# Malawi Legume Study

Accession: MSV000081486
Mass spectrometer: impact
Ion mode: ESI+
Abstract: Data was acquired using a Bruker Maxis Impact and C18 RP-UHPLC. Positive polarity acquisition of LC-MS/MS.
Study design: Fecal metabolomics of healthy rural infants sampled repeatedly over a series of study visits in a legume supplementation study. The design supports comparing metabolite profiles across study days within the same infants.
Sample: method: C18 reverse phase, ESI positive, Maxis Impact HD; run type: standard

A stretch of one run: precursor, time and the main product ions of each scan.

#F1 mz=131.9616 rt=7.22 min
121.966|100%
86.095|19%
131.961|19%
106.019|10%
114.057|8%
90.949|5%
86.081|4%

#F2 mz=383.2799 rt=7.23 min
383.274|100%
381.132|16%
300.077|11%
323.174|10%
134.999|10%
381.100|10%
129.050|9%
206.867|8%
101.059|8%
255.130|7%
259.095|7%
314.896|7%
351.921|7%
100.051|7%
235.114|7%
87.044|6%
321.172|6%
357.071|6%
331.189|6%
381.311|6%

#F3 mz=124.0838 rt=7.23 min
124.087|100%
83.061|2%
115.961|2%
114.972|1%
84.044|1%
108.960|1%
99.948|1%
85.895|1%
121.157|1%

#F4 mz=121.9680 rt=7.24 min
121.967|100%
119.021|4%
90.949|4%
103.959|3%
82.066|2%
80.935|2%
113.954|2%

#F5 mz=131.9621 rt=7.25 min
121.967|100%
86.095|21%
110.027|9%
107.947|8%
85.964|7%
123.967|4%
120.961|4%

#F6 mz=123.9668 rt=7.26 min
123.964|100%
115.966|3%
82.938|3%
83.059|2%

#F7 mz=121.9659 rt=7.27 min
121.966|100%
119.031|4%
96.053|4%
94.077|3%
99.949|3%
98.020|3%
80.944|2%

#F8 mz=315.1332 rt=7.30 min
149.059|100%
105.033|14%
150.061|11%
93.075|2%
124.095|2%
94.987|2%
268.094|1%
77.035|1%
150.027|1%
172.080|1%
151.064|1%
286.098|1%
176.091|1%
183.066|1%
247.086|1%
304.917|1%
313.042|1%
313.169|1%

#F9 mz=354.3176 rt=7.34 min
331.293|100%
314.297|88%
313.300|75%
270.127|74%
95.084|54%
93.031|53%
79.021|51%
80.948|49%
293.091|47%
352.215|47%
198.122|46%
236.160|46%
161.057|44%
337.113|44%
76.024|42%
246.922|42%
90.979|40%
115.059|40%
230.148|40%
245.228|40%
235.131|35%
332.302|35%

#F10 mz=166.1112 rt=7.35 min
124.086|100%
125.078|28%
148.085|25%
150.069|10%
84.967|8%
142.026|8%
109.077|6%
122.073|6%
132.027|6%
149.083|6%
123.082|5%
84.044|5%
107.009|5%
120.086|4%
121.943|4%
139.033|4%
108.047|4%
124.050|4%
117.975|3%
125.987|3%

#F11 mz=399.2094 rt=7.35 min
377.999|100%
163.084|34%
123.042|33%
366.997|32%
216.936|30%
185.949|25%
229.161|24%
359.152|24%
371.875|24%
337.105|24%
115.964|23%
133.970|22%
308.879|21%
209.944|20%
399.208|20%
174.921|19%
243.185|18%
315.955|18%
353.945|18%
376.999|18%
244.072|18%
177.024|17%

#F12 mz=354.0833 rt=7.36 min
331.300|100%
109.107|88%
313.289|88%
146.110|81%
155.088|79%
254.141|67%
193.158|62%
283.099|62%
148.088|60%
332.125|60%
335.190|58%
254.252|54%
317.835|52%
117.073|48%
149.099|48%
294.136|46%
125.100|38%
310.962|38%
309.903|37%
352.219|37%
99.046|35%
181.966|35%
